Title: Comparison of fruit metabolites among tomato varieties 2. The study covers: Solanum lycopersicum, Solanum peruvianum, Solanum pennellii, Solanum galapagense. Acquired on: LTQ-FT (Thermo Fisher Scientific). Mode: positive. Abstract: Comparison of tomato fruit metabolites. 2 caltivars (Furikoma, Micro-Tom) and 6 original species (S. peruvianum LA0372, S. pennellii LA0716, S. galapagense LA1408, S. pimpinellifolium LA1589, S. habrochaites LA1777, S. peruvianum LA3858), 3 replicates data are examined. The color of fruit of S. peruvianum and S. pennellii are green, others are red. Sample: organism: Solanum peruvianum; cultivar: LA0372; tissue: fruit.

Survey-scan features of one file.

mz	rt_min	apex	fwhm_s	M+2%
610.213	23.00	9.7e3	9	-
378.043	23.00	9.1e3	9	-
378.039	23.03	2.3e4	15	-
818.413	23.03	1.4e4	44	-
811.399	23.03	8.0e3	11	-
1085.672	23.12	6.1e4	11	-
1086.553	23.12	2.7e4	11	-
215.849	23.12	2.1e4	20	-
539.613	23.15	4.2e4	12	-
178.087	23.15	4.0e4	11	-
269.811	23.15	3.6e4	14	-
359.750	23.15	3.4e4	13	-
1447.244	23.15	3.3e4	7	-
359.743	23.15	2.8e4	23	-
539.628	23.15	2.7e4	13	-
1086.307	23.15	1.9e4	13	-
359.747	23.18	2.4e4	20	-
379.045	23.18	1.7e4	22	-
224.186	23.21	1.5e4	58	-
266.233	23.27	3.9e4	104	-
1075.319	23.27	1.9e4	21	-
1253.368	23.27	1.2e4	21	-
1128.519	23.30	5.8e4	8	-
1128.268	23.30	4.5e4	6	-
1253.537	23.30	2.7e4	24	-
377.042	23.33	5.5e4	45	-
1254.038	23.33	2.6e4	17	-
1254.377	23.33	1.8e4	15	-
195.088	23.33	1.4e4	12	-
1100.209	23.36	4.8e4	8	-
1100.458	23.36	4.0e4	14	-
1075.177	23.36	2.9e4	19	-
1074.891	23.40	5.7e4	14	-
1075.034	23.40	4.1e4	19	-
1253.707	23.40	3.4e4	15	-
1074.604	23.40	2.8e4	19	-
1074.462	23.40	2.0e4	14	-
541.374	23.40	1.8e4	28	-
810.381	23.40	1.1e4	34	-
610.213	23.40	9.5e3	21	-
1074.748	23.43	4.0e4	19	-
521.166	23.43	2.7e4	10	-
378.039	23.43	2.5e4	25	-
382.029	23.43	1.6e4	22	-
609.299	23.43	1.1e4	17	-
199.029	23.46	1.0e4	30	-
457.199	23.49	2.6e4	8	-
573.363	23.49	1.4e4	50	-
523.363	23.52	1.5e4	34	-
198.185	23.52	1.5e4	34	-
787.210	23.56	4.2e4	8	-
537.342	23.56	1.2e4	48	-
555.352	23.59	1.6e4	28	-
469.346	23.59	5.8e3	14	-
379.039	23.63	6.1e4	73	-
239.212	23.63	1.3e4	22	-
551.322	23.63	6.9e3	14	-
143.118	23.66	1.3e4	43	-
236.184	23.70	4.5e4	20	-
1090.891	23.70	1.8e4	10	-
1273.372	23.70	1.3e4	20	-
1091.178	23.74	3.7e4	12	-
1091.607	23.74	2.9e4	16	-
810.397	23.74	2.7e4	34	-
1091.034	23.74	2.5e4	16	-
294.264	23.74	1.9e4	47	-
1091.750	23.74	1.8e4	12	-
557.259	23.74	1.5e4	8	-
687.432	23.74	1.0e4	18	-
1091.321	23.77	4.3e4	14	-
1091.464	23.77	3.8e4	14	-
1272.870	23.77	2.0e4	14	-
553.337	23.77	1.3e4	28	-
469.354	23.80	2.5e4	32	-
378.040	23.80	2.2e4	10	-
1273.037	23.83	1.6e4	18	-
555.353	23.83	1.3e4	78	-
1139.650	23.83	1.3e4	22	-
571.347	23.83	1.1e4	94	-
539.358	23.89	1.3e4	40	-
207.159	23.89	9.7e3	43	-
677.282	23.93	3.9e4	8	-
609.291	23.93	2.6e4	98	-
195.088	23.93	9.3e3	32	-
587.342	23.93	8.8e3	40	-
469.354	23.96	2.7e4	30	-
1074.312	23.96	1.6e4	16	-
380.042	23.96	6.6e3	38	-
1075.316	24.00	2.0e4	8	-
1253.485	24.00	1.5e4	12	-
559.384	24.00	1.3e4	50	-
810.935	24.00	1.2e4	50	-
1074.885	24.03	6.2e4	14	-
1253.364	24.03	5.4e4	10	-
1075.028	24.03	4.8e4	16	-
249.206	24.03	3.7e4	89	-
1254.198	24.03	3.4e4	16	-
1075.172	24.03	3.0e4	14	-
1074.456	24.03	2.5e4	20	-
167.070	24.03	1.8e4	10	-
1253.196	24.03	1.7e4	14	-
557.368	24.03	1.4e4	54	-
1253.316	24.03	1.2e4	8	-
324.207	24.03	9.4e3	42	-
1074.599	24.06	6.1e4	16	-
1253.865	24.06	4.7e4	18	-
1074.742	24.06	4.6e4	16	-
197.081	24.06	4.5e4	10	-
208.097	24.06	3.9e4	10	-
541.281	24.06	1.9e4	38	-
610.294	24.06	9.5e3	36	-
575.379	24.06	8.6e3	22	-
1254.367	24.10	2.1e4	6	-
309.998	24.10	1.6e4	16	-
1254.531	24.10	1.5e4	14	-
143.118	24.10	1.3e4	52	-
269.813	24.10	9.9e3	14	-
592.405	24.13	6.6e3	8	-
239.212	24.17	1.3e4	44	-
810.432	24.17	1.2e4	144	-
810.880	24.17	1.2e4	58	-
540.603	24.17	1.0e4	56	-
235.182	24.20	2.5e4	6	-
198.185	24.23	1.5e4	16	-
308.001	24.26	1.4e4	80	-
1091.032	24.29	3.4e4	17	-
1091.176	24.29	3.4e4	14	-
1091.604	24.29	2.5e4	13	-
391.284	24.29	1.3e4	32	-
612.207	24.29	6.2e3	25	-
1091.318	24.33	4.6e4	15	-
1272.701	24.33	4.6e4	13	-
1273.035	24.33	3.7e4	14	-
1272.534	24.33	3.0e4	11	-
1273.368	24.33	2.8e4	15	-
1090.888	24.33	2.5e4	17	-
531.150	24.33	1.9e4	15	-
1273.153	24.33	1.8e4	17	-
539.616	24.33	1.4e4	24	-
309.998	24.33	1.1e4	40	-
377.041	24.37	5.2e4	13	-
1091.462	24.37	3.2e4	19	-
1091.747	24.37	1.8e4	11	-
379.038	24.40	5.5e4	31	-
294.264	24.40	1.4e4	8	-
224.186	24.47	1.2e4	18	-
685.307	24.51	4.2e4	8	-
541.281	24.51	2.1e4	34	-
195.102	24.54	4.6e4	7	-
254.139	24.54	1.9e4	9	-
198.185	24.54	1.1e4	12	-
590.389	24.54	8.0e3	18	-
1101.658	24.54	5.9e3	11	-
324.207	24.57	1.1e4	54	-
378.045	24.57	7.1e3	11	-
539.358	24.60	1.0e4	18	-
537.343	24.60	5.8e3	16	-
587.342	24.66	7.4e3	14	-
657.244	24.73	3.8e4	16	-
249.206	24.73	3.2e4	8	-
819.414	24.73	8.5e3	20	-
541.615	24.73	6.3e3	10	-
266.233	24.76	3.6e4	61	-
1059.452	24.76	1.4e4	10	-
470.357	24.76	8.3e3	22	-
235.176	24.76	5.2e3	19	-
236.184	24.80	5.1e4	28	-
239.212	24.80	1.4e4	27	-
195.088	24.80	1.2e4	36	-
1140.657	24.83	6.7e3	14	-
294.264	24.86	1.3e4	20	-
810.880	24.86	9.9e3	12	-
207.159	24.93	1.8e4	12	-
143.118	24.93	1.2e4	28	-
1120.727	24.93	1.1e4	35	-
380.037	24.93	8.7e3	50	-
378.042	24.93	8.7e3	63	-
142.097	24.96	6.4e4	42	-
1119.689	24.96	6.5e3	12	-
252.217	24.99	4.9e4	7	-
249.206	25.02	3.2e4	46	-
252.217	25.05	6.4e4	9	-
679.165	25.08	1.1e4	10	-
224.187	25.08	9.2e3	13	-
1101.661	25.08	6.8e3	14	-
810.877	25.11	1.1e4	78	-
207.159	25.13	6.5e4	9	-
812.414	25.13	9.9e3	11	-
546.277	25.16	5.9e3	12	-
807.344	25.20	1.9e4	6	-
541.264	25.23	2.3e4	10	-
309.998	25.23	1.5e4	53	-
378.045	25.26	6.4e3	38	-
819.412	25.29	6.0e3	18	-
377.041	25.36	6.2e4	63	-
269.813	25.36	1.0e4	16	-
1118.685	25.36	9.1e3	10	-
142.098	25.40	5.7e4	12	-
143.118	25.40	1.1e4	12	-
470.356	25.43	9.0e3	66	-
